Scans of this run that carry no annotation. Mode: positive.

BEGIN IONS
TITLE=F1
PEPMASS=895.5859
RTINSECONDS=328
184.074 14
701.556 100
723.541 1
895.587 17
END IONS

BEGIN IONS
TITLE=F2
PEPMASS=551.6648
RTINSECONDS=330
59.063 26
85.034 1
89.061 1
109.103 1
144.095 1
159.120 1
165.085 2
239.145 2
240.144 2
400.202 5
413.304 2
431.258 1
431.317 1
469.329 6
471.361 3
493.598 1
533.423 1
534.382 2
549.888 1
551.665 100
END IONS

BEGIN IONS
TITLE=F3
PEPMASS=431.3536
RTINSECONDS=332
57.074 1
116.969 5
134.978 1
137.057 1
151.075 3
165.055 2
165.091 4
166.095 3
167.070 14
167.093 1
179.069 1
181.085 2
193.088 2
195.036 24
203.103 1
205.121 1
207.101 2
217.125 1
235.129 1
237.083 42
291.305 1
362.254 1
371.264 2
403.361 2
413.307 1
413.338 2
413.367 2
431.355 100
END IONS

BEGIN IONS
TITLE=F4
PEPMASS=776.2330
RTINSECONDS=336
147.065 1
149.043 1
184.074 4
185.079 1
207.033 1
221.082 1
223.064 5
225.046 1
267.000 4
281.052 13
285.010 1
297.083 5
299.061 3
315.095 1
341.019 11
355.070 37
359.032 2
371.102 39
389.115 3
415.037 3
429.091 18
445.121 20
503.108 13
519.139 5
593.162 1
741.196 15
773.730 1
776.234 100
END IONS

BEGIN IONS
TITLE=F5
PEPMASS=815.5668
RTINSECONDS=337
116.968 1
116.982 1
134.979 2
184.074 7
185.080 1
195.035 30
217.161 1
219.174 53
233.190 19
362.180 6
580.354 2
621.334 1
630.310 1
711.538 1
711.569 1
754.522 3
756.523 1
757.548 6
771.589 1
797.584 1
798.535 12
798.564 6
802.534 1
815.564 100
END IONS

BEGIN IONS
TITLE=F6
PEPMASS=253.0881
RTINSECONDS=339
59.063 47
88.937 1
114.955 2
116.968 63
134.979 5
152.988 3
195.037 100
253.091 11
END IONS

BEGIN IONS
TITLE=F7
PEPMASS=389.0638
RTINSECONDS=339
116.969 26
134.979 3
152.989 2
195.037 100
329.006 1
371.055 15
389.065 6
END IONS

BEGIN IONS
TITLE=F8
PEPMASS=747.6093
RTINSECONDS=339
184.074 55
195.036 2
465.356 1
491.354 1
689.557 100
745.186 2
747.603 96
END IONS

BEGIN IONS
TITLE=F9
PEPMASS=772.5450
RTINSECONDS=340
184.073 14
652.478 1
653.463 2
711.541 2
712.546 11
772.550 100
END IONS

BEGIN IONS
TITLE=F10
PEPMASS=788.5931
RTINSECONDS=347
184.074 15
730.537 100
788.594 31
END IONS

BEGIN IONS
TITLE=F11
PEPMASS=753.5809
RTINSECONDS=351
146.981 3
184.073 38
548.476 6
569.455 4
570.457 21
693.443 3
694.450 32
751.120 2
753.586 100
END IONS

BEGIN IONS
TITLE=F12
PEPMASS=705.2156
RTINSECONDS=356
86.097 1
125.000 3
184.074 100
185.076 17
186.077 2
686.570 2
END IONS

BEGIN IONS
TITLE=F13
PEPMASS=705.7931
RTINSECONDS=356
86.097 1
125.000 3
184.073 100
185.076 40
186.078 16
687.568 6
703.317 3
END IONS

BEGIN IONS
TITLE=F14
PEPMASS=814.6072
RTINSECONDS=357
184.073 12
756.553 100
814.602 17
END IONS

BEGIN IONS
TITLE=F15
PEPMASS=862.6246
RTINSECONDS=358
184.073 3
252.266 1
264.269 22
282.280 3
490.501 3
502.497 13
504.515 2
520.508 85
538.518 14
682.550 4
700.565 1
802.546 13
804.548 24
844.608 92
862.620 100
END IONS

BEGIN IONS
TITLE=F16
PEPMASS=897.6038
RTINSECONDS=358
184.073 17
703.573 100
897.599 19
END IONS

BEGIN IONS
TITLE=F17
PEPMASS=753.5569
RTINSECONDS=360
146.978 5
184.073 100
185.075 10
502.490 4
524.311 5
542.493 18
543.477 4
543.500 4
570.450 4
598.490 8
619.461 13
619.478 11
620.477 9
666.478 33
667.484 16
667.524 5
703.574 67
703.610 8
704.543 3
704.573 42
723.596 3
725.548 72
726.517 3
726.562 59
726.611 4
743.456 12
743.488 3
744.456 6
END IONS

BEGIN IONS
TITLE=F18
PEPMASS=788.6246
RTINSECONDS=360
184.073 18
647.503 5
730.537 7
770.617 1
780.560 1
788.626 100
END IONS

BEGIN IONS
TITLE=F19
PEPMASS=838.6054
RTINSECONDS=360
184.074 11
780.554 100
838.607 15
END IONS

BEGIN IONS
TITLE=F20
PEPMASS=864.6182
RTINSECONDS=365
184.073 10
806.567 100
864.622 16
END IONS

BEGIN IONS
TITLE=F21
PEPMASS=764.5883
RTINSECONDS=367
184.074 44
337.277 4
339.293 3
478.343 1
623.502 90
704.269 1
706.538 100
725.559 1
729.591 1
762.078 1
END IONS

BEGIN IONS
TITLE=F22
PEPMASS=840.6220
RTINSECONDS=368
184.074 12
782.570 100
840.619 25
END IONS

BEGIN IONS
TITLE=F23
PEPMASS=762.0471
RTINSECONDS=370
86.098 1
184.073 38
185.079 3
502.502 1
502.514 1
568.509 4
573.479 3
599.501 3
621.493 1
621.916 3
633.906 1
633.931 2
664.443 2
684.456 1
692.488 3
701.290 1
703.571 100
708.490 2
718.590 1
729.593 1
732.516 1
740.575 1
744.559 1
745.543 4
759.158 2
762.047 87
END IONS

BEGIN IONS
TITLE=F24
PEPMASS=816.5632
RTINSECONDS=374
184.074 28
185.077 4
758.565 5
804.557 1
806.569 51
807.573 100
808.577 87
809.581 32
END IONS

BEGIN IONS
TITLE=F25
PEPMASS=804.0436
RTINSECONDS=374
184.073 48
185.077 4
186.080 1
621.488 2
745.553 1
782.568 73
783.569 100
784.576 34
END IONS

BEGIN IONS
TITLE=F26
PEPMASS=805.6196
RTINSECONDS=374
146.981 1
184.073 29
185.075 1
600.499 1
621.491 1
622.487 4
645.483 1
745.469 1
745.492 1
746.476 5
747.570 1
769.505 1
782.566 5
783.565 2
784.559 1
785.589 1
786.596 1
786.607 1
787.608 2
803.044 1
805.620 100
END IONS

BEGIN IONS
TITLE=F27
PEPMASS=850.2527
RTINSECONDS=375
73.047 1
149.047 1
221.084 2
223.066 3
267.000 3
268.973 2
281.053 8
285.009 2
297.087 4
299.058 1
326.973 1
341.018 9
355.071 39
359.042 1
369.128 1
371.102 31
389.107 2
415.037 2
429.090 17
445.120 19
463.109 1
503.111 7
519.143 3
577.108 1
577.130 3
593.162 1
815.213 15
850.252 100
END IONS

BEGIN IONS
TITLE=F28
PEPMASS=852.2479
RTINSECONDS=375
184.076 2
223.065 2
281.051 4
282.052 3
283.048 3
341.017 5
342.021 3
343.018 3
355.071 18
356.072 10
357.067 13
371.104 13
372.103 7
373.101 9
429.088 5
430.092 3
431.094 6
445.122 7
446.116 5
447.117 8
504.103 3
505.108 2
521.134 3
579.136 3
794.565 5
806.567 3
817.211 15
852.250 100
END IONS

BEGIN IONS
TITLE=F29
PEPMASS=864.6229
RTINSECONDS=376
184.074 10
806.569 100
864.624 13
END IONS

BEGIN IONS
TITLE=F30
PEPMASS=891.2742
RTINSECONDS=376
59.062 9
184.074 7
551.337 1
623.492 1
806.571 14
831.530 2
832.581 24
832.618 5
833.591 27
833.627 1
891.278 100
END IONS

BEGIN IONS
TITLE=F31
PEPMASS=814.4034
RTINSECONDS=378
184.073 100
478.326 41
479.336 38
526.327 21
527.306 8
550.335 17
551.327 5
599.511 4
623.505 5
629.544 4
661.915 4
673.526 6
685.920 28
686.412 7
756.528 13
756.558 46
759.572 6
762.443 5
782.580 18
783.547 17
783.599 6
785.419 5
802.621 6
806.557 13
806.584 36
807.564 11
808.552 14
808.586 44
END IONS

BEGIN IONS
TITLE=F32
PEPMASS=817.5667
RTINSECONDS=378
184.073 24
185.078 4
758.552 4
758.582 2
759.568 100
782.568 5
783.567 10
784.568 7
806.537 2
806.570 6
807.583 2
808.568 3
808.596 3
809.584 4
810.572 2
810.602 1
END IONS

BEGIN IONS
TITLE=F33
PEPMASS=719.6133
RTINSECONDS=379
125.000 2
184.074 100
185.077 31
186.078 11
701.585 4
END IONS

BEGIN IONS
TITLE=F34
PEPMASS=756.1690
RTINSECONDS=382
86.101 1
124.999 5
184.074 100
185.074 8
186.775 3
732.537 3
733.553 6
734.556 8
735.561 9
737.603 5
END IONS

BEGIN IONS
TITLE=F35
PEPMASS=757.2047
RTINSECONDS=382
86.100 1
125.002 6
184.074 100
185.074 9
185.083 3
186.078 7
186.812 4
732.558 23
754.531 20
END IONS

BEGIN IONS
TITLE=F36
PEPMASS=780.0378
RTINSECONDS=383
184.073 55
185.076 6
597.483 1
721.479 2
758.568 76
759.571 100
760.574 42
761.583 1
780.047 1
END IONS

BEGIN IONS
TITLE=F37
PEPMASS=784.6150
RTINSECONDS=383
125.000 3
184.074 100
185.077 37
186.078 14
782.060 6
END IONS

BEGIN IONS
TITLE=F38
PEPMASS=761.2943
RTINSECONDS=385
86.098 2
125.000 3
184.074 100
185.076 31
186.078 16
187.081 1
758.126 1
759.135 2
END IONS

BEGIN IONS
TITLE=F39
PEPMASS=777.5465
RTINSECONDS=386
184.074 4
362.176 1
478.262 1
478.330 9
490.299 1
502.330 9
509.308 1
518.288 1
575.503 5
576.513 1
637.432 2
649.420 4
664.260 1
664.283 1
737.444 4
754.590 1
758.569 11
759.560 1
759.586 1
760.577 2
761.444 1
775.044 1
777.543 100
END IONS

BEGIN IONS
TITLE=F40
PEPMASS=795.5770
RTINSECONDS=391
184.073 16
185.078 3
502.326 1
575.508 1
579.534 100
623.509 2
626.524 1
654.551 4
747.487 3
758.570 7
759.574 4
760.568 2
778.560 16
780.551 2
781.548 4
782.562 6
783.574 2
784.589 17
785.588 4
786.591 4
787.605 2
790.578 1
791.580 1
793.003 1
795.577 62
END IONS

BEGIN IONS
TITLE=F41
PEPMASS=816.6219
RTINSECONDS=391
184.074 13
758.570 100
816.617 19
END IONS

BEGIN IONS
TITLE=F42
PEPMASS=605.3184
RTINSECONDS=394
83.050 1
117.011 11
347.172 1
347.186 1
403.239 3
426.820 1
428.252 2
441.291 2
455.264 1
459.306 1
575.304 50
603.381 1
605.315 100
END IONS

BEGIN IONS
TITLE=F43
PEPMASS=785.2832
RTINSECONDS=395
86.098 3
125.000 6
184.073 100
185.076 18
496.339 1
782.063 2
783.061 5
END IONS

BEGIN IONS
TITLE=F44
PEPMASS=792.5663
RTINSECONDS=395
184.074 100
185.077 5
651.530 11
758.570 43
759.571 35
782.570 34
783.573 29
784.585 84
785.591 28
END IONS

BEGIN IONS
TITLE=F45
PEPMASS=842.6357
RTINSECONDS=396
184.074 11
784.585 100
842.637 16
END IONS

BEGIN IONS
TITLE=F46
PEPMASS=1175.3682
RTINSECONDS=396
184.073 10
731.605 2
746.568 3
747.580 3
758.568 52
759.571 8
760.583 2
766.574 1
772.587 3
773.594 3
780.551 3
781.563 3
782.565 19
783.568 4
784.581 100
785.584 19
786.586 4
806.564 6
807.569 6
808.581 49
809.590 5
1175.355 8
END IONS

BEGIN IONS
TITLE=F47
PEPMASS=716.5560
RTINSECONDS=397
184.073 22
476.314 1
575.503 42
716.555 100
END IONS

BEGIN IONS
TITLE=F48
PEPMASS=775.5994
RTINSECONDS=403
184.074 42
185.077 15
186.078 9
385.274 78
386.278 100
390.276 40
391.281 34
508.283 4
509.286 8
634.525 57
757.550 4
END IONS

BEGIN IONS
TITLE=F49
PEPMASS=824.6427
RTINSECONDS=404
184.074 20
185.076 1
765.468 2
766.575 100
END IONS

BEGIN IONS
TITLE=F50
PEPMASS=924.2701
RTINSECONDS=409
184.070 1
207.031 1
221.084 1
223.065 3
266.997 2
281.048 5
285.007 1
297.079 2
299.048 1
299.063 1
341.017 8
355.069 25
359.033 2
371.100 25
415.034 1
429.088 20
429.174 1
445.122 15
463.124 1
503.105 2
519.134 3
577.108 1
667.186 1
889.222 12
924.267 100
END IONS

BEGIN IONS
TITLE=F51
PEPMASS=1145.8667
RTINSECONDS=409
184.074 15
731.596 3
734.566 23
735.570 27
735.609 6
736.567 16
743.564 5
744.580 6
746.601 4
758.587 3
760.586 100
761.586 91
762.592 58
763.585 6
763.606 5
768.586 17
769.593 22
770.600 12
771.612 5
772.574 9
773.564 3
782.555 7
783.564 6
784.565 5
785.598 3
795.591 4
796.608 4
1145.858 28
END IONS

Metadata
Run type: pooled QC
Method: positive mode
Dataset: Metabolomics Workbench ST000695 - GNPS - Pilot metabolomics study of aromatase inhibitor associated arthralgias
